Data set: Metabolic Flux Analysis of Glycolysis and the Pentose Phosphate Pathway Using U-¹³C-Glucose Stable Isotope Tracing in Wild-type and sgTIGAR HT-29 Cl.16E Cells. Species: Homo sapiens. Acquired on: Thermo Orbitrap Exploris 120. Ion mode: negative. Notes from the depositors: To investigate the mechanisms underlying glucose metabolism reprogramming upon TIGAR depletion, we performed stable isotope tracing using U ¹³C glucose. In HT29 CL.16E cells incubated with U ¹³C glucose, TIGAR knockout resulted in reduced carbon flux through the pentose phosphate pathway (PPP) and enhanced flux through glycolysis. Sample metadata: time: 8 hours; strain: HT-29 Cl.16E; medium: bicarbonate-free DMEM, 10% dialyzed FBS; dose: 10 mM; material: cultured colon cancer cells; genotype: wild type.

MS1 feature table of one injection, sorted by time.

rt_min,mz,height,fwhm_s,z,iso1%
6.00,91.031,3.7e5,5,-,-
6.00,914.323,2.6e5,3,-,-
6.00,111.009,1.3e6,9,-,-
6.00,646.168,1.1e6,5,-,-
6.00,974.344,8.1e5,3,1,31
6.00,92.034,4.2e5,7,-,-
6.00,387.117,4.2e5,3,-,-
6.00,690.216,2.8e5,6,-,-
6.01,74.025,1.9e6,2,1,3
6.01,192.062,1.8e6,2,-,-
6.01,145.062,1.3e6,2,1,13
6.01,72.993,6.1e5,3,-,-
6.01,425.146,4.6e5,4,1,13
6.01,996.326,4.6e5,5,1,31
6.01,194.068,4.4e5,1,-,-
6.01,196.036,4.4e5,2,-,-
6.01,73.041,4.1e5,2,-,-
6.01,731.257,3.8e5,4,1,26
6.01,1012.299,3.8e5,4,1,37
6.01,225.065,2.6e5,3,-,-
6.01,172.001,2.5e5,2,-,-
6.01,193.065,1.1e6,1,-,-
6.01,829.234,7.8e5,5,-,-
6.01,88.040,5.3e5,6,-,-
6.01,171.041,4.7e5,2,1,12
6.01,201.071,4.0e5,7,-,-
6.01,75.000,3.6e5,6,-,-
6.01,630.194,1.3e6,7,1,26
6.01,813.260,1.0e6,5,1,27
6.01,128.035,4.6e5,4,-,-
6.01,207.081,4.0e5,2,-,-
6.01,206.077,2.4e5,2,-,-
6.01,90.028,2.0e5,6,-,-
6.01,159.078,2.0e5,2,-,-
6.02,408.012,1.6e6,3,1,29
6.02,205.074,8.2e5,2,-,-
6.02,402.995,7.2e5,3,1,16
6.02,410.018,6.5e5,3,-,-
6.02,185.057,6.3e5,2,-,-
6.02,411.022,3.5e5,3,-,-
6.02,208.084,2.4e5,2,-,-
6.02,196.036,5.6e5,3,-,-
6.02,194.030,3.9e5,7,-,-
6.02,830.237,2.0e5,5,1,38
6.03,134.037,6.7e5,1,-,-
6.03,203.087,5.6e5,6,-,-
6.03,112.052,9.2e5,2,-,-
6.03,135.040,9.0e5,1,-,-
6.03,306.077,4.6e5,11,-,-
6.04,141.017,2.0e6,3,-,-
6.04,895.263,2.0e5,7,-,-
6.04,90.047,2.4e5,3,-,-
6.05,119.017,1.7e6,4,-,-
6.05,135.040,1.4e6,2,-,-
6.05,134.037,1.4e6,2,-,-
6.05,136.044,6.3e5,2,-,-
6.05,177.043,2.9e5,2,-,-
6.05,141.017,1.9e6,1,-,-
6.05,175.036,6.3e5,2,1,18
6.05,178.046,4.1e5,2,-,-
6.05,246.073,2.9e5,2,-,-
6.05,933.219,2.0e5,8,-,-
6.05,111.009,1.2e6,1,-,-
6.05,712.197,4.7e5,8,-,-
6.05,327.070,3.8e5,3,-,-
6.06,89.024,7.1e5,1,-,-
6.06,141.017,1.9e6,7,-,-
6.07,196.036,4.7e5,2,-,-
6.07,750.153,3.0e5,5,-,-
6.07,112.052,9.6e5,3,-,-
6.07,529.131,5.4e5,10,1,19
6.07,154.062,3.9e5,5,1,13
6.08,92.034,2.4e5,1,-,-
6.08,194.030,3.5e5,2,-,-
6.08,567.087,3.2e5,6,-,-
6.09,259.022,1.4e6,2,1,7
6.09,116.929,4.7e5,4,-,-
6.10,204.988,2.2e5,7,-,-
6.10,112.052,8.6e5,6,-,-
6.10,551.113,2.0e5,6,-,-
6.11,92.034,2.4e5,10,-,-
6.12,117.010,1.9e6,1,-,-
6.12,264.039,2.5e5,3,-,-
6.12,134.895,2.5e5,2,-,-
6.12,172.001,1.9e5,3,-,-
6.13,203.015,2.7e5,3,-,-
6.13,319.044,2.6e5,2,-,-
6.14,358.084,3.3e5,2,-,-
6.14,236.988,3.2e5,6,-,-
6.14,238.995,2.0e5,3,-,-
6.14,113.016,1.3e6,1,-,-
6.14,196.036,1.2e6,1,-,-
6.14,114.019,7.1e5,2,-,-
6.14,115.022,5.9e5,2,-,-
6.14,173.009,4.9e5,1,-,-
6.14,87.009,4.9e5,2,-,-
6.14,175.016,3.7e5,2,1,19
6.14,197.040,3.4e5,2,-,-
6.14,516.107,3.3e5,2,1,20
6.14,116.026,2.2e5,2,-,-
6.14,289.115,2.0e5,2,-,-
6.15,112.012,1.2e6,2,-,-
6.15,275.008,2.3e5,1,-,-
6.15,384.992,2.1e5,2,-,-
6.15,363.010,6.1e5,1,-,-
6.15,116.929,5.2e5,1,-,-
6.15,439.096,2.2e5,3,-,-
6.16,377.994,6.7e5,2,-,-
6.16,89.024,4.2e5,3,-,-
6.16,295.894,2.4e5,2,-,-
6.16,179.883,1.2e6,2,-,-
6.16,196.885,9.7e5,2,-,-
6.16,97.959,6.6e5,2,-,-
6.16,617.892,5.6e5,2,-,-
6.16,176.917,5.5e5,2,-,-
6.16,336.859,4.9e5,2,-,-
6.16,456.808,4.3e5,2,-,-
6.16,195.927,4.1e5,1,-,-
6.16,260.839,3.4e5,1,-,-
6.16,497.943,3.1e5,2,-,-
6.16,79.957,3.0e5,2,-,-
6.16,737.841,2.8e5,1,-,-
6.16,519.924,2.7e5,2,-,-
6.16,576.757,2.1e5,1,-,-
6.16,236.884,2.1e5,2,-,-
6.16,218.905,2.0e5,2,-,-
6.16,639.873,2.0e5,2,-,-
6.17,141.017,1.1e6,2,-,-
6.17,260.873,2.2e5,3,-,-
6.17,118.942,1.9e5,3,-,-
6.17,174.937,1.1e6,3,-,-
6.18,594.095,9.6e5,2,1,29
6.18,249.038,7.8e5,2,-,-
6.18,134.895,5.2e5,6,-,-
6.18,593.092,4.2e5,3,-,-
6.18,243.018,3.2e5,1,-,-
6.18,252.915,2.4e5,2,-,-
6.18,88.040,1.9e5,2,-,-
6.18,599.112,1.2e6,3,-,-
6.18,600.115,7.5e5,3,1,53
6.18,294.993,7.3e5,1,-,-
6.18,114.019,6.6e5,1,-,-
6.18,297.000,4.7e5,1,1,14
6.18,196.895,3.5e5,2,-,-
6.18,200.945,3.0e5,4,-,-
6.18,293.997,1.9e5,1,-,-
6.18,299.007,1.9e5,1,-,-
6.19,113.016,1.3e6,1,-,-
6.19,196.036,1.2e6,1,1,16
6.19,112.012,1.2e6,1,-,-
6.19,146.046,7.5e5,1,-,-
6.19,173.009,5.3e5,1,1,9
6.19,115.022,5.1e5,1,-,-
6.19,87.009,4.9e5,1,-,-
6.19,175.016,3.6e5,1,-,-
6.19,129.019,2.5e5,1,-,-
6.19,588.075,2.2e5,3,-,-
6.19,116.026,2.0e5,1,-,-
6.19,137.028,1.5e6,2,1,3
6.19,96.970,1.4e6,5,-,-
6.19,117.010,1.1e6,3,-,-
6.19,118.014,1.1e6,2,-,-
6.19,134.018,7.7e5,3,-,-
6.19,73.021,2.6e5,4,-,-
6.19,74.024,1.9e5,3,-,-
6.20,112.052,7.2e5,3,-,-
6.20,146.966,3.5e5,2,-,-
6.20,282.958,2.3e5,2,-,-
6.22,195.033,1.3e6,1,-,-
6.22,236.988,4.0e5,3,1,10
6.22,241.060,3.8e5,4,-,-
6.22,239.998,2.0e5,3,-,-
6.22,238.995,2.0e5,3,-,-
6.22,194.906,1.1e6,4,-,-
6.22,194.030,6.3e5,2,-,-
6.22,187.996,5.1e5,1,-,-
6.22,197.040,2.7e5,4,-,-
6.22,294.993,2.0e5,1,-,-
6.23,196.036,9.0e5,2,-,-
6.23,652.933,1.9e5,6,1,40
6.23,259.022,1.8e6,2,1,6
6.23,216.018,4.2e5,3,-,-
6.23,313.995,2.6e5,3,-,-
6.24,96.960,1.8e6,4,-,-
6.24,96.970,1.4e6,1,-,-
6.24,735.238,3.0e5,2,-,-
6.24,169.985,2.1e5,2,-,-
6.24,239.034,1.9e5,3,-,-
6.24,236.023,1.0e6,3,-,-
6.24,203.087,6.3e5,1,-,-
6.24,238.030,3.3e5,2,-,-
6.24,794.952,2.9e5,4,-,-
6.24,265.148,2.7e5,4,-,-
6.24,218.013,2.7e5,2,-,-
6.24,727.211,2.4e5,2,-,-
6.24,351.073,2.4e5,2,-,-
6.24,811.459,2.4e5,2,-,-
6.24,314.972,2.1e5,2,-,-
6.24,806.944,2.1e5,3,-,-
6.24,535.479,1.9e5,4,2,68
6.24,264.474,1.1e6,4,2,17
6.24,609.961,8.1e5,7,-,-
6.24,528.458,6.5e5,3,1,31
6.24,278.872,4.2e5,4,-,-
6.24,797.461,4.1e5,4,2,128
6.24,590.989,3.9e5,3,-,-
6.24,716.039,3.5e5,4,1,67
6.24,396.917,3.4e5,4,-,-
6.24,565.956,3.3e5,5,-,-
6.24,550.985,3.3e5,4,-,-
6.24,541.456,3.1e5,3,2,89
6.24,607.924,2.9e5,4,-,-
6.24,612.940,2.8e5,3,1,63
6.24,711.022,2.8e5,4,1,48
6.24,545.968,2.5e5,4,1,39
6.24,260.861,2.2e5,4,-,-
6.24,796.955,2.1e5,2,-,-
6.24,538.948,2.0e5,2,2,79
6.25,522.491,2.0e6,3,2,62
6.25,202.026,1.0e6,4,1,18
6.25,614.978,1.0e6,6,-,-
6.25,591.993,8.3e5,3,-,-
6.25,267.484,6.8e5,2,2,53
6.25,786.473,5.5e5,4,2,106
6.25,471.019,4.5e5,3,1,49
6.25,137.057,3.7e5,4,-,-
6.25,808.451,3.1e5,3,2,91
6.25,414.927,2.7e5,3,-,-
6.25,724.201,2.7e5,2,-,-
6.25,562.906,2.6e5,6,-,-
6.25,296.882,2.2e5,4,-,-
6.25,157.036,2.0e5,3,-,-
6.25,551.988,2.0e5,3,-,-
6.25,547.943,1.9e5,4,-,-
6.25,521.990,1.9e6,3,-,-
6.25,136.024,1.5e6,4,-,-
6.25,115.004,1.4e6,2,-,-
6.25,266.982,1.1e6,4,-,-
6.25,136.054,1.0e6,4,-,-
6.25,112.052,8.2e5,18,-,-
6.25,194.030,7.6e5,2,-,-
6.25,534.477,6.7e5,2,-,-
6.25,466.002,4.0e5,4,1,25
6.25,543.966,2.6e5,3,-,-
6.25,264.980,2.6e5,3,-,-
6.25,158.939,2.5e5,2,-,-
6.25,518.980,2.3e5,3,-,-
6.25,312.464,2.1e5,3,-,-
6.25,274.989,1.9e5,2,-,-
6.26,202.079,1.9e6,4,1,17
6.26,510.002,1.8e6,5,-,-
6.26,516.973,1.3e6,4,2,57
6.26,508.998,9.9e5,5,-,-
6.26,203.087,9.3e5,3,-,-
6.26,554.956,5.5e5,6,-,-
6.26,549.940,5.5e5,6,1,20
6.26,265.482,4.5e5,3,-,-
6.26,625.935,3.8e5,6,-,-
6.26,630.951,3.7e5,5,-,-
6.26,542.459,3.5e5,2,2,42
6.26,544.467,2.9e5,3,2,81
6.26,1039.970,2.9e5,3,1,74
6.26,596.999,2.7e5,4,-,-
6.26,184.010,2.2e5,3,-,-
6.26,816.937,2.0e5,2,-,-
6.26,598.004,1.9e5,3,-,-
6.26,615.981,6.4e5,6,1,35
6.26,783.965,4.4e5,3,2,132
6.26,795.455,4.0e5,4,2,91
6.26,567.923,2.7e5,5,1,56
6.26,610.963,2.6e5,6,-,-
6.26,508.012,2.1e5,2,-,-
6.26,781.457,2.0e5,2,-,-
6.27,217.003,1.8e6,6,-,-
6.27,141.017,9.1e5,1,-,-
6.27,168.989,5.3e5,18,-,-
6.27,608.973,2.0e5,5,1,56
6.27,796.456,2.0e5,5,-,-
6.27,408.012,1.9e5,6,-,-
6.27,196.895,5.6e5,4,-,-
6.27,570.972,4.4e5,4,1,40
6.27,555.959,3.1e5,6,-,-
6.27,434.049,2.6e5,5,-,-
6.28,345.009,3.7e5,6,-,-
6.28,194.030,9.6e5,2,-,-
6.28,631.955,2.1e5,11,-,-
6.28,196.036,1.1e6,3,-,-
6.28,809.954,2.3e5,3,2,75
6.28,641.091,2.2e5,83,-,-
6.29,527.970,1.5e6,9,-,-
6.29,196.895,7.3e5,4,-,-
6.29,115.022,5.4e5,5,-,-
6.29,235.974,3.0e5,6,-,-
6.29,530.472,2.3e5,3,-,-
6.30,192.023,7.8e5,12,-,-
6.30,175.016,3.3e5,7,-,-
6.30,532.987,1.6e6,9,-,-
6.30,194.906,1.0e6,3,-,-
6.31,114.019,8.1e5,7,-,-
6.31,549.952,4.0e5,8,-,-
6.31,129.019,2.6e5,11,-,-
6.31,528.974,2.3e5,8,1,41
6.32,261.011,1.0e6,2,-,-
6.32,533.991,6.7e5,9,1,53
6.32,112.012,1.3e6,4,-,-
6.32,254.991,1.2e6,2,1,7
6.32,135.021,1.2e6,2,-,-
6.32,173.009,5.0e5,11,-,-
6.32,232.057,2.9e5,3,-,-
6.32,342.080,2.5e5,2,-,-
6.32,425.081,2.3e5,4,-,-
6.32,132.030,2.0e5,3,-,-
6.33,229.047,1.8e6,3,1,12
6.33,233.060,2.3e5,3,-,-
6.33,247.057,7.5e5,3,1,15
6.33,386.033,2.0e5,2,-,-
6.34,113.016,1.3e6,8,-,-
6.34,187.996,9.7e5,2,-,-
6.34,113.036,2.5e5,3,-,-
6.34,229.952,2.4e5,3,-,-
6.34,287.921,2.0e5,3,-,-
6.35,554.969,4.1e5,8,-,-
6.36,135.021,1.3e6,2,-,-
6.36,113.016,1.2e6,4,-,-
6.36,303.083,1.0e6,3,1,15
6.36,114.019,8.1e5,2,-,-
6.36,197.040,5.5e5,8,-,-
6.36,87.009,4.6e5,13,-,-
6.36,175.016,3.7e5,3,1,22
6.36,236.988,3.1e5,9,-,-
6.36,294.993,3.0e5,6,-,-
6.36,196.036,1.6e6,7,-,-
6.36,134.895,3.7e5,6,-,-
6.38,116.929,6.8e5,4,-,-
6.38,115.022,6.4e5,6,-,-
6.38,317.099,5.1e5,3,1,17
6.38,168.989,4.9e5,3,-,-
6.38,141.017,1.6e6,6,-,-
6.38,194.906,1.5e6,5,-,-
6.38,137.028,6.6e5,7,-,-
6.38,135.021,1.4e6,9,-,-
6.38,117.010,4.9e5,12,1,5
6.38,88.988,3.6e5,5,-,-
6.39,119.017,3.2e5,2,-,-
6.40,261.073,1.7e6,3,1,12
6.40,115.004,1.1e6,14,-,-
6.40,354.061,9.6e5,3,1,16
6.40,356.068,3.1e5,3,1,30
6.40,194.906,1.6e6,2,-,-
6.40,275.089,3.8e5,3,1,15
6.41,141.017,1.7e6,2,-,-
6.41,271.057,8.6e5,4,1,11
6.41,146.966,3.3e5,2,-,-
6.41,289.068,2.4e5,3,1,13
6.41,197.040,4.1e5,2,-,-
6.42,196.036,1.1e6,2,-,-
6.42,137.028,6.1e5,2,-,-
6.42,402.011,4.7e5,3,1,13
6.42,407.028,3.4e5,4,1,32
6.42,652.172,2.7e5,3,1,29
6.42,195.906,3.0e5,9,1,13
6.43,615.107,6.4e5,3,-,-
6.43,616.110,4.9e5,3,1,44
6.43,306.077,2.6e5,8,-,-
6.43,116.929,8.5e5,4,-,-
6.43,134.895,4.1e5,8,-,-
6.43,119.017,2.8e5,8,-,-
6.43,610.090,2.8e5,3,1,20
6.44,194.906,1.8e6,2,-,-
6.44,272.883,2.7e5,12,-,-
6.44,282.958,2.7e5,10,-,-
6.46,141.017,1.8e6,6,-,-
6.46,194.906,1.7e6,4,-,-
6.46,137.028,5.3e5,2,-,-
6.47,630.054,2.2e5,3,1,36
6.47,747.085,1.2e6,3,1,24
6.47,111.009,1.0e6,3,-,-
6.47,620.020,6.3e5,3,1,17
6.48,742.068,1.7e6,3,1,24
6.48,752.102,6.0e5,3,1,42
6.48,625.037,4.9e5,3,1,13
6.48,764.050,4.5e5,4,1,26
6.48,769.067,3.5e5,3,1,24
6.48,175.016,2.3e5,4,-,-
6.48,113.016,9.8e5,5,-,-
6.50,116.929,7.5e5,2,-,-
6.50,146.966,6.9e5,6,-,-
6.50,143.991,2.5e5,9,-,-
6.51,115.022,1.6e6,3,-,-
6.51,116.026,8.8e5,2,-,-
6.52,173.009,4.7e5,1,-,-
6.52,178.026,3.0e5,1,-,-
6.52,175.016,9.4e5,1,-,-
6.52,612.120,2.5e5,4,1,45
6.52,610.113,3.9e5,3,1,35
6.54,175.016,1.6e6,1,1,19
6.54,78.959,1.4e6,2,-,-
6.54,300.010,9.4e5,3,-,-
6.54,173.009,8.4e5,2,-,-
6.54,177.023,7.8e5,3,-,-
